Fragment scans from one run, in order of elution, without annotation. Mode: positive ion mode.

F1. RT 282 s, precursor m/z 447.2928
strong (>30%): 447.2941
medium (5-30%): 140.0850 232.0584 226.9927 244.9860 260.9738 142.0233 389.2585 195.0127 374.9356

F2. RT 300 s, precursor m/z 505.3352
strong (>30%): 505.3361
medium (5-30%): 336.9297 435.0515 198.9592 251.0152 394.9225 351.7286 434.9520 266.9518 288.9674

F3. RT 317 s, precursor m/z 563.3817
strong (>30%): 563.3759
medium (5-30%): 120.0813 451.1405 123.1063 236.1215 178.9919 241.1116 253.9940 313.0371 299.1639

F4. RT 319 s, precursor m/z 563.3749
strong (>30%): 563.3730
medium (5-30%): 119.8570 320.9510 251.9608 223.0470 449.2255 351.9894 323.0022 131.0018 370.8734

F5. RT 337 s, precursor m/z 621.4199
strong (>30%): 621.4168
medium (5-30%): 523.5970 439.0418 257.9223 267.9275 380.0573 473.9493 450.1412 149.0205 471.0368

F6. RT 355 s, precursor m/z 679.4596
strong (>30%): 679.4581
medium (5-30%): 448.0085 306.1741 379.0068 675.3499 175.0325 239.0108 486.8452 237.1122 532.8431

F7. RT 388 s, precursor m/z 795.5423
strong (>30%): 795.5421
medium (5-30%): 131.0155 120.9827 164.0409 483.2553 132.0026 563.1782 471.7827 610.3408 702.9665

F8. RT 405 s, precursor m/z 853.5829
strong (>30%): 853.5872
medium (5-30%): 808.0199 117.0896 117.9992 94.1092 162.0458 794.1357 686.9411 399.9000 529.7094

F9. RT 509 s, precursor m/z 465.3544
strong (>30%): 465.3528
medium (5-30%): 353.2260 215.0620 136.0692 299.0228 90.9749 199.1385 345.6885 186.9445 198.9590

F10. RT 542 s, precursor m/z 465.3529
strong (>30%): 465.3523
medium (5-30%): 353.2311 212.1245 178.1205 225.0434 384.8458 243.0662 230.2473 164.9331 223.0617

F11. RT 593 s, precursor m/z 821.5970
strong (>30%): 242.2848 117.0918 371.0190 686.4514 371.1645 446.7137 478.1341 157.1188 291.9562 140.0659

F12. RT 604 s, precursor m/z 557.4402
strong (>30%): 557.4374
medium (5-30%): 515.3140 301.0548 284.2933 265.1620 554.6345 270.9652 352.7921 344.7581 184.8843

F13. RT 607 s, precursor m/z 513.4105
strong (>30%): 513.4124
medium (5-30%): 400.2259 371.1645 167.0129 330.3608 176.0730 223.7691 227.1091 345.3561 366.3430

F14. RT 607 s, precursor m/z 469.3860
strong (>30%): 469.3853
medium (5-30%): 186.1582 154.0796 177.0689 467.2010 147.1117 140.9685 185.8952 162.9023 176.0625

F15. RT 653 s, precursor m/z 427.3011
strong (>30%): 427.3010 158.9630
medium (5-30%): 425.2825 120.9891 360.3253 142.0159 190.9064 197.1544 118.9706 311.2841

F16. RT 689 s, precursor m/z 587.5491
strong (>30%): 587.5520
medium (5-30%): 176.0644 226.9506 340.8325 315.1068 432.3337 549.3033 130.1552 184.8866 294.1324

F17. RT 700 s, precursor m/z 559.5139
strong (>30%): 559.5153
medium (5-30%): 226.9465 515.3203 90.9739 516.3116 287.1147 139.0673 137.1353 240.8546 288.0721

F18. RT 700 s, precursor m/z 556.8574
strong (>30%): 226.9500 218.9195 216.9148 162.0478 262.9319 421.1600 554.4122 176.0619 219.9781 421.2906

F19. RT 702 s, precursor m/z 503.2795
strong (>30%): 503.2782
medium (5-30%): 457.2765 158.9621 501.3006 230.9533 216.9254 186.8934 461.3811 370.9374 399.2246

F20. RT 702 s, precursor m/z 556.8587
strong (>30%): 218.9196 554.3635 226.9494 554.8673 217.9338 298.0191 221.0941 227.2403 90.9804 176.0936

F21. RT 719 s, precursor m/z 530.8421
strong (>30%): 226.9499 158.9630
medium (5-30%): 162.0494 270.9765 229.0090 176.0621 258.8224 347.1569 465.3513 495.3469

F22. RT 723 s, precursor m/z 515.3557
strong (>30%): 515.3585 176.0652
medium (5-30%): 184.8864 513.4155 243.9455 199.1479 478.0537 175.0343 172.0454 175.9473

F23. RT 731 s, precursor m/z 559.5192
strong (>30%): 559.5153
medium (5-30%): 226.9535 515.3235 158.9649 184.8947 557.5908 172.0403 176.0625 473.2633 162.0488

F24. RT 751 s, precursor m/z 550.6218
strong (>30%): 550.6254
medium (5-30%): 176.0647 243.9425 213.1581 103.0917 138.0979 216.9362 415.1217 370.7367 377.0291

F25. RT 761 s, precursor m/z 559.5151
strong (>30%): 559.5160
medium (5-30%): 515.3130 176.0646 228.9517 216.9223 215.9574 158.9632 357.1481 269.1382 105.0023

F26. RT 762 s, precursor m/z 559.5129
strong (>30%): 559.5107
medium (5-30%): 557.4228 162.0449 226.9471 287.0434 172.9679 540.6239 90.9756 193.8347 158.0212

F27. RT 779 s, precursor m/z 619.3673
strong (>30%): 619.3680
medium (5-30%): 226.9521 616.5900 158.9621 176.0618 617.5819 319.0700 336.3169 216.9178 566.3531

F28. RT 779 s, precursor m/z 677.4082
strong (>30%): 677.4023
medium (5-30%): 200.9488 389.2697 222.0033 311.0075 523.0551 135.0008 266.9323 147.0780 269.9944

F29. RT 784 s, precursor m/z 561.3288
strong (>30%): 559.5158 561.3319 559.3855 158.9663
medium (5-30%): 226.9503 515.3214 430.7886 310.3114 308.8074 312.0543

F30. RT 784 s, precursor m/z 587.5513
strong (>30%): 587.5515
medium (5-30%): 460.3345 459.3372 158.9612 216.9245 226.9558 168.2052 178.0258 413.8880 585.3889

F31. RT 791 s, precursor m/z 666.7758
strong (>30%): 226.9510 430.9113 362.9315
medium (5-30%): 227.9572 294.9341 244.1599 197.1109 81.0371 158.9673 310.9740

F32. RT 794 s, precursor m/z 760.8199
strong (>30%): 226.9496 216.9212
medium (5-30%): 352.8914 158.9651 422.8856 362.9226 452.8476 430.9093 194.9986 295.9505

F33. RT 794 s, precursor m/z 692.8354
strong (>30%): 226.9498 216.9218
medium (5-30%): 352.8896 362.9216 227.9515 420.8887 218.9248 647.2042 90.9771 239.2351

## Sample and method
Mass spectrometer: maXis
Study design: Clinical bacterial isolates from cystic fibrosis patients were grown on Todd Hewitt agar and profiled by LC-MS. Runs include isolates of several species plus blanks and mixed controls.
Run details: run type: blank
Data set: CF Strains Todd Hewitt Agar
